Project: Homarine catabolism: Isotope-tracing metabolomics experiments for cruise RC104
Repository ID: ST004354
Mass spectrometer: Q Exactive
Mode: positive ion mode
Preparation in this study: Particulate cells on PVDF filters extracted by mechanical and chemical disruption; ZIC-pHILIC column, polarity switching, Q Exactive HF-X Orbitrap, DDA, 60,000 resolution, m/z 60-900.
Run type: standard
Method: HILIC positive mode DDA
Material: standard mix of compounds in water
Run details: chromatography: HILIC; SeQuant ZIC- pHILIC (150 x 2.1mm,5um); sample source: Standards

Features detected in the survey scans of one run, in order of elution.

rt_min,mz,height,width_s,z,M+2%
22.12,110.0603,6.9e3,13,-,-
22.14,98.9846,8.2e3,10,-,-
22.14,362.9271,7.6e3,50,-,-
22.14,277.9733,7.0e3,21,-,-
22.14,236.8934,5.8e3,25,-,-
22.16,165.0639,2.1e4,40,-,-
22.16,196.9751,7.9e3,47,-,-
22.16,327.9436,6.9e3,24,-,-
22.16,225.9840,6.1e3,11,-,-
22.16,167.0127,6.1e3,11,-,-
22.16,122.0715,5.9e3,13,-,-
22.19,98.0798,6.8e3,43,-,-
22.19,147.0708,6.6e3,11,-,-
22.21,126.0662,6.5e3,14,-,-
22.21,159.0156,5.7e3,10,-,-
22.23,144.9274,1.1e4,367,-,-
22.23,146.0811,7.4e3,40,-,-
22.23,145.9342,6.5e3,7,-,-
22.25,99.9710,7.3e3,15,-,-
22.25,97.0652,6.9e3,8,-,-
22.25,101.0281,5.8e3,11,-,-
22.28,122.9693,1.1e4,22,-,-
22.28,95.5460,7.8e3,36,-,-
22.28,179.0103,7.6e3,28,-,-
22.28,269.9738,6.9e3,11,-,-
22.28,222.1123,6.5e3,85,-,-
22.28,60.0645,6.0e3,24,-,-
22.30,188.9415,9.0e3,33,-,-
22.30,128.1070,7.0e3,36,-,-
22.30,244.1906,6.8e3,13,-,-
22.30,273.9600,6.8e3,8,-,-
22.30,152.1281,6.7e3,31,-,-
22.30,73.0654,6.3e3,11,-,-
22.32,151.1311,7.7e3,19,-,-
22.32,378.9546,6.7e3,29,-,-
22.35,73.0784,8.4e3,19,-,-
22.35,229.0721,7.9e3,54,-,-
22.37,184.0291,6.7e3,16,-,-
22.37,303.9588,6.2e3,7,-,-
22.37,226.0531,5.9e3,12,-,-
22.37,361.9190,5.8e3,16,-,-
22.39,213.9245,1.1e4,5,-,-
22.39,98.9845,7.4e3,36,-,-
22.39,228.9510,7.2e3,11,-,-
22.39,156.9454,6.7e3,23,-,-
22.39,142.9962,6.7e3,25,-,-
22.39,98.0604,6.5e3,8,-,-
22.39,302.9249,6.4e3,10,-,-
22.39,162.1277,5.9e3,12,-,-
22.39,214.2540,5.9e3,20,-,-
22.42,264.9336,1.1e4,50,-,-
22.42,142.0054,1.1e4,16,-,-
22.42,90.1111,8.6e3,40,-,-
22.42,256.9755,7.8e3,22,-,-
22.42,252.9306,7.8e3,16,-,-
22.42,288.9240,6.7e3,36,-,-
22.46,165.0509,7.6e3,71,-,-
22.46,333.9305,6.8e3,53,-,-
22.46,182.9660,6.3e3,24,-,-
22.48,78.9563,9.8e3,124,-,-
22.48,217.1069,9.1e3,74,-,-
22.48,102.0665,8.5e3,64,-,-
22.48,202.9179,8.3e3,31,-,-
22.48,186.1852,7.9e3,78,-,-
22.48,198.0071,6.4e3,15,-,-
22.48,389.9051,6.0e3,11,-,-
22.51,226.9364,9.5e3,31,-,-
22.53,151.0964,7.6e3,107,-,-
22.53,150.0266,6.9e3,30,-,-
22.53,146.0368,6.3e3,31,-,-
22.53,211.9519,6.1e3,31,-,-
22.53,203.0065,5.8e3,25,-,-
22.56,180.9639,1.2e4,68,-,-
22.56,202.0309,7.9e3,54,-,-
22.56,172.1524,7.6e3,28,-,-
22.56,181.1626,5.9e3,21,-,-
22.58,172.1160,7.7e3,29,-,-
22.58,112.0877,7.0e3,71,-,-
22.58,151.1310,5.8e3,19,-,-
22.60,178.9028,6.6e3,10,-,-
22.60,200.9594,6.0e3,7,-,-
22.63,102.0553,8.1e3,68,-,-
22.63,178.1226,7.3e3,43,-,-
22.65,117.1024,7.7e3,37,-,-
22.65,99.1001,7.4e3,10,-,-
22.67,196.9668,9.7e3,47,-,-
22.67,138.0274,7.5e3,44,-,-
22.67,174.1237,7.3e3,29,-,-
22.67,256.9755,6.9e3,14,-,-
22.67,126.0663,6.7e3,21,-,-
22.70,95.5459,9.8e3,20,-,-
22.70,285.1999,6.2e3,8,-,-
22.72,345.9156,1.0e4,49,-,-
22.72,178.9627,9.8e3,74,-,-
22.72,119.0359,8.6e3,15,-,-
22.74,142.0054,1.2e4,20,-,-
22.74,89.0602,8.4e3,35,-,-
22.74,83.5364,8.3e3,31,-,-
22.74,104.1073,7.0e3,11,-,-
22.74,128.0707,6.5e3,20,-,-
22.77,83.0861,7.3e3,7,-,-
22.77,350.9179,7.2e3,14,-,-
22.77,224.9412,6.7e3,29,-,-
22.79,244.1906,6.8e3,19,-,-
22.81,200.9506,1.2e4,40,-,-
22.81,88.0892,1.1e4,138,-,-
22.81,198.0111,1.1e4,8,-,-
22.81,224.9872,6.3e3,12,-,-
22.83,271.0078,7.3e3,40,-,-
22.85,198.0093,2.2e4,39,-,-
22.85,165.0639,1.7e4,12,-,-
22.85,297.9480,1.0e4,345,-,-
22.85,222.0238,8.1e3,14,-,-
22.85,317.9655,7.6e3,11,-,-
22.85,122.0715,6.9e3,8,-,-
22.88,125.0710,2.6e4,136,-,-
22.88,346.9998,9.2e3,6,-,-
22.88,155.1066,7.0e3,11,-,-
22.88,203.0066,6.9e3,10,-,-
22.90,273.9513,7.7e3,18,-,-
22.90,322.2146,6.4e3,11,-,-
22.90,233.1226,6.2e3,25,-,-
22.92,156.9826,1.7e4,61,-,-
22.92,184.0292,1.1e4,61,-,-
22.92,182.9660,1.1e4,35,-,-
22.92,73.0655,8.1e3,10,-,-
22.92,162.0453,7.9e3,25,-,-
22.92,72.0492,5.8e3,12,-,-
22.92,393.9530,5.8e3,12,-,-
22.92,193.9916,5.7e3,19,-,-
22.95,255.9533,1.8e4,107,-,-
22.95,156.0027,1.8e4,57,-,-
22.95,237.9810,1.5e4,43,-,-
22.95,142.0047,1.5e4,23,-,-
22.95,179.9903,9.0e3,50,-,-
22.95,275.9402,7.9e3,18,-,-
22.97,318.9874,1.2e4,34,-,-
22.97,258.9872,1.0e4,71,-,-
22.97,73.0785,8.7e3,39,-,-
22.97,179.0103,6.3e3,18,-,-
22.97,138.0341,5.8e3,7,-,-
22.99,259.9839,1.1e4,98,-,-
22.99,156.9866,8.6e3,26,-,-
22.99,378.9546,7.2e3,31,-,-
22.99,98.0798,6.9e3,12,-,-
23.02,160.0035,2.0e4,65,-,-
23.02,156.9825,1.6e4,5,-,-
23.02,142.0479,1.1e4,128,-,-
23.02,200.9594,7.2e3,22,-,-
23.02,170.0963,6.8e3,7,-,-
23.04,241.0099,2.6e4,70,-,-
23.04,201.9935,1.2e4,120,-,-
23.04,214.2553,8.5e3,11,-,-
23.04,246.0206,8.5e3,8,-,-
23.04,202.0308,7.9e3,22,-,-
23.04,174.1237,7.1e3,8,-,-
23.04,256.9755,6.8e3,10,-,-
23.06,198.0093,2.5e4,37,-,-
23.06,248.9836,1.7e4,89,-,-
23.06,299.9431,1.4e4,214,-,-
23.06,144.0366,9.0e3,135,-,-
23.06,222.0038,7.2e3,29,-,-
23.08,157.9794,2.6e4,69,-,-
23.08,196.9752,1.4e4,33,-,-
23.08,496.9170,1.3e4,57,-,-
23.08,200.9968,1.0e4,141,-,-
23.11,156.9825,1.9e4,6,-,-
23.11,205.9909,1.8e4,57,-,-
23.11,252.1439,8.4e3,33,-,-
23.11,192.9539,7.5e3,22,-,-
23.11,149.0597,6.9e3,8,-,-
23.13,236.0739,2.4e4,21,-,-
23.13,156.9906,2.3e4,19,-,-
23.13,273.9639,1.5e4,60,-,-
23.13,375.9425,1.0e4,65,-,-
23.13,186.1852,8.3e3,53,-,-
23.13,111.1171,8.2e3,23,-,-
23.13,167.0127,8.0e3,46,-,-
23.13,178.9029,7.2e3,25,-,-
23.13,471.8923,7.1e3,17,-,-
23.13,78.9563,7.0e3,10,-,-
23.15,117.1389,1.0e4,99,-,-
23.15,223.0208,1.0e4,87,-,-
23.15,151.0964,7.6e3,10,-,-
23.15,226.0530,6.4e3,38,-,-
23.18,304.9870,1.9e4,59,-,-
23.18,227.0180,1.8e4,53,-,-
23.18,99.0921,7.2e3,26,-,-
23.18,121.0271,6.0e3,15,-,-
23.20,165.0640,2.3e4,25,-,-
23.20,200.0422,2.2e4,31,-,-
23.20,300.9653,1.0e4,62,-,-
23.20,414.9803,8.2e3,37,-,-
23.20,146.0811,7.0e3,8,-,-
23.22,256.9873,1.5e4,54,-,-
23.22,261.0179,1.3e4,47,-,-
23.22,184.0750,9.6e3,30,-,-
23.22,273.9513,9.5e3,11,-,-
23.22,301.9517,8.1e3,15,-,-
23.22,433.9329,7.5e3,30,-,-
23.22,174.9932,6.5e3,5,-,-
23.25,239.9757,1.9e4,153,-,-
23.25,206.9339,1.5e4,58,-,-
23.25,255.9622,1.0e4,54,-,-
23.25,437.9964,9.4e3,12,-,-
23.25,122.0715,8.9e3,16,-,-
23.25,243.0075,8.3e3,41,-,-
23.25,83.0393,6.3e3,12,-,-
23.27,238.9880,2.0e4,49,-,-
23.27,160.0124,1.7e4,54,-,-
23.27,176.0254,1.3e4,44,-,-
23.27,229.9498,1.1e4,31,-,-
23.27,188.9233,1.1e4,35,-,-
23.27,161.0406,8.4e3,8,-,-
23.27,91.0296,6.6e3,12,-,-
23.29,190.9563,2.2e4,39,-,-
23.29,249.9805,2.0e4,69,-,-
23.29,233.9714,1.6e4,49,-,-
23.29,142.0042,1.5e4,42,-,-
23.29,228.1051,8.8e3,8,-,-
23.29,225.9839,8.6e3,32,-,-
23.29,123.0656,6.2e3,12,-,-
23.31,144.0517,1.4e4,41,-,-
23.31,396.9697,1.3e4,43,-,-
23.31,412.9473,1.1e4,61,-,-
23.31,307.9561,1.0e4,30,-,-
23.31,271.0078,1.0e4,43,-,-
23.31,149.1172,8.6e3,25,-,-
23.31,317.9533,6.6e3,11,-,-
23.31,98.0604,6.5e3,11,-,-
23.31,179.0103,6.3e3,20,-,-
23.33,145.9343,1.3e4,35,-,-
23.33,303.9589,8.1e3,15,-,-
23.33,362.9272,8.0e3,9,-,-
23.35,142.0479,1.5e4,13,-,-
23.35,345.9416,1.4e4,49,-,-
23.35,192.9576,8.2e3,7,-,-
23.35,109.1015,7.8e3,12,-,-
23.35,182.1652,7.5e3,26,-,-
23.35,517.8913,6.8e3,29,-,-
23.38,77.0392,2.1e4,48,-,-
23.38,159.0156,1.7e4,43,-,-
23.38,122.9685,1.5e4,61,-,-
23.38,74.0634,1.0e4,7,-,-
23.38,134.9989,9.6e3,9,-,-
23.38,200.0048,8.9e3,20,-,-
23.38,449.9104,8.2e3,62,-,-
23.38,150.9764,6.6e3,7,-,-
23.40,239.9848,2.1e4,37,-,-
23.40,114.9555,2.1e4,34,-,-
23.40,140.1263,8.6e3,38,-,-
23.40,126.0663,8.5e3,17,-,-
23.40,182.9660,8.3e3,12,-,-
23.40,233.1222,8.2e3,17,-,-
23.40,333.9306,7.7e3,12,-,-
23.40,286.9853,7.0e3,15,-,-
23.40,112.0890,6.5e3,23,-,-
23.40,179.0148,6.3e3,7,-,-
23.42,105.0450,1.7e4,15,-,-
23.42,101.0794,9.4e3,19,-,-
23.42,223.0502,8.7e3,9,-,-
23.42,141.0049,7.7e3,23,-,-
23.42,174.1237,7.6e3,17,-,-
23.42,222.0573,7.3e3,17,-,-
23.42,73.0783,6.6e3,13,-,-
23.42,275.9402,6.5e3,12,-,-
23.44,163.0294,2.5e4,116,-,-
23.44,203.0065,1.3e4,28,-,-
23.44,172.1524,1.0e4,46,-,-
23.44,83.0393,9.5e3,25,-,-
23.44,81.5211,8.8e3,19,-,-
23.44,270.0109,8.6e3,42,-,-
23.44,175.9900,8.1e3,21,-,-
23.47,178.1588,7.9e3,5,-,-
23.47,98.9895,7.0e3,17,-,-
23.49,254.9655,9.3e3,132,-,-
23.49,434.9295,8.3e3,19,-,-
23.49,200.0342,7.6e3,32,-,-
23.51,184.0750,1.1e4,88,-,-
23.51,138.0274,8.3e3,17,-,-
23.51,144.0365,8.2e3,12,-,-
23.51,238.9507,8.1e3,17,-,-
23.51,153.0506,6.5e3,13,-,-
23.51,297.9478,6.4e3,13,-,-
23.53,77.0392,1.7e4,9,-,-
23.53,149.0597,1.3e4,23,-,-
23.53,125.1074,8.2e3,16,-,-
23.56,161.0406,9.1e3,21,-,-
23.56,145.0607,8.2e3,24,-,-
23.56,258.9872,7.1e3,29,-,-
23.56,297.9599,6.7e3,13,-,-
23.58,105.0439,1.4e4,19,-,-
23.58,327.9435,1.2e4,84,-,-
23.58,151.0964,1.0e4,23,-,-
23.58,195.9829,9.1e3,33,-,-
23.58,142.1227,7.1e3,22,-,-
23.60,83.0861,8.0e3,44,-,-
23.60,152.9650,7.7e3,13,-,-
23.62,77.0392,2.1e4,5,-,-
23.62,123.1121,1.3e4,58,-,-
23.62,111.1171,9.2e3,13,-,-
23.62,111.0668,6.6e3,11,-,-
23.62,222.0038,6.4e3,11,-,-
23.62,88.0226,6.0e3,17,-,-
23.64,236.0740,2.4e4,12,-,-
23.64,156.9826,1.9e4,12,-,-
23.64,196.9753,7.8e3,7,-,-
23.64,159.1491,7.3e3,11,-,-
23.64,168.1230,6.4e3,14,-,-
23.66,198.0097,1.4e4,26,-,-
23.66,233.1200,9.0e3,16,-,-
23.66,98.0798,6.4e3,15,-,-
23.69,212.9383,1.9e4,64,-,-
23.69,345.9156,1.1e4,76,-,-
23.69,178.9029,8.6e3,11,-,-
23.69,117.0511,6.4e3,12,-,-
23.71,120.0431,1.4e4,58,-,-
23.71,144.0767,9.9e3,17,-,-
23.71,282.9317,8.6e3,13,-,-
23.71,170.0964,8.1e3,13,-,-
23.71,72.0450,6.4e3,14,-,-
23.73,98.9905,1.0e4,19,-,-
23.73,322.9241,9.0e3,11,-,-
23.73,97.0652,8.6e3,9,-,-
23.73,123.0098,5.9e3,10,-,-
23.76,214.9008,1.1e4,44,-,-
23.76,107.0858,1.1e4,53,-,-
23.76,192.9575,8.6e3,10,-,-
23.76,155.9486,8.4e3,16,-,-
23.76,136.9462,5.7e3,8,-,-
23.78,311.9660,1.2e4,118,-,-
23.78,142.0477,1.2e4,8,-,-
23.78,81.5211,1.0e4,23,-,-
23.78,123.0918,8.4e3,14,-,-
23.80,258.9286,1.2e4,67,-,-
23.82,165.0639,2.0e4,40,-,-
23.82,327.9176,1.2e4,48,-,-
23.82,221.9866,1.2e4,45,-,-
23.82,388.8956,1.0e4,29,-,-
23.85,224.9872,7.8e3,33,-,-
23.87,220.9438,1.1e4,33,-,-
23.87,183.0782,9.9e3,90,-,-
23.87,167.1066,7.1e3,24,-,-
23.89,229.0721,9.6e3,54,-,-
23.89,220.9899,8.7e3,17,-,-
23.89,211.9518,8.7e3,40,-,-
23.89,186.1853,8.4e3,11,-,-
23.89,153.0771,7.2e3,32,-,-
23.89,98.0798,6.9e3,8,-,-
23.91,236.0741,2.6e4,11,-,-
23.91,214.1472,7.9e3,51,-,-
23.91,101.0601,7.2e3,8,-,-
23.91,129.0659,6.4e3,12,-,-
23.93,179.0103,1.3e4,33,-,-
23.93,298.9209,1.1e4,35,-,-
23.93,305.9357,1.0e4,26,-,-
23.93,125.1075,7.0e3,9,-,-
23.96,121.0271,1.2e4,68,-,-
23.96,142.1227,1.0e4,13,-,-
23.96,458.8269,8.3e3,8,-,-
23.96,115.0756,8.1e3,8,-,-
23.96,169.1222,6.9e3,13,-,-
23.96,163.0753,6.5e3,13,-,-
23.98,200.9595,1.0e4,72,-,-
23.98,158.1539,9.8e3,20,-,-
23.98,61.0422,9.2e3,8,-,-
23.98,123.1120,8.8e3,16,-,-
24.00,416.8702,1.4e4,20,-,-
24.00,368.8966,1.3e4,24,-,-
24.00,102.5359,1.2e4,54,-,-
24.00,274.9100,9.5e3,19,-,-
24.00,233.1219,9.2e3,49,-,-
24.00,240.9185,9.2e3,26,-,-
24.00,172.1524,7.4e3,19,-,-
24.00,119.9949,7.0e3,9,-,-
24.02,304.9262,1.2e4,30,-,-
24.02,60.0645,1.0e4,12,-,-
24.02,90.1111,9.2e3,11,-,-
24.02,152.1281,8.6e3,28,-,-
24.02,281.9208,6.4e3,15,-,-
24.05,140.0168,2.0e4,42,-,-
24.05,142.0477,1.4e4,9,-,-
24.05,227.9371,1.1e4,32,-,-
24.05,261.9127,9.9e3,25,-,-
24.07,149.0597,1.4e4,67,-,-
24.07,164.1434,1.2e4,20,-,-
24.07,111.0667,1.1e4,8,-,-
24.07,232.1157,1.1e4,36,-,-
24.07,196.9667,1.0e4,70,-,-
24.07,217.0971,6.5e3,12,-,-
24.09,98.9906,1.5e4,10,-,-
24.09,83.0393,1.4e4,15,-,-
24.09,318.9024,1.4e4,53,-,-
24.09,145.9343,1.1e4,21,-,-
24.09,76.0763,9.7e3,25,-,-
24.09,123.0097,8.9e3,6,-,-
24.09,289.9247,7.5e3,7,-,-
24.09,204.9943,6.0e3,16,-,-
24.12,75.0941,1.3e4,97,-,-
24.12,392.8551,1.2e4,25,-,-
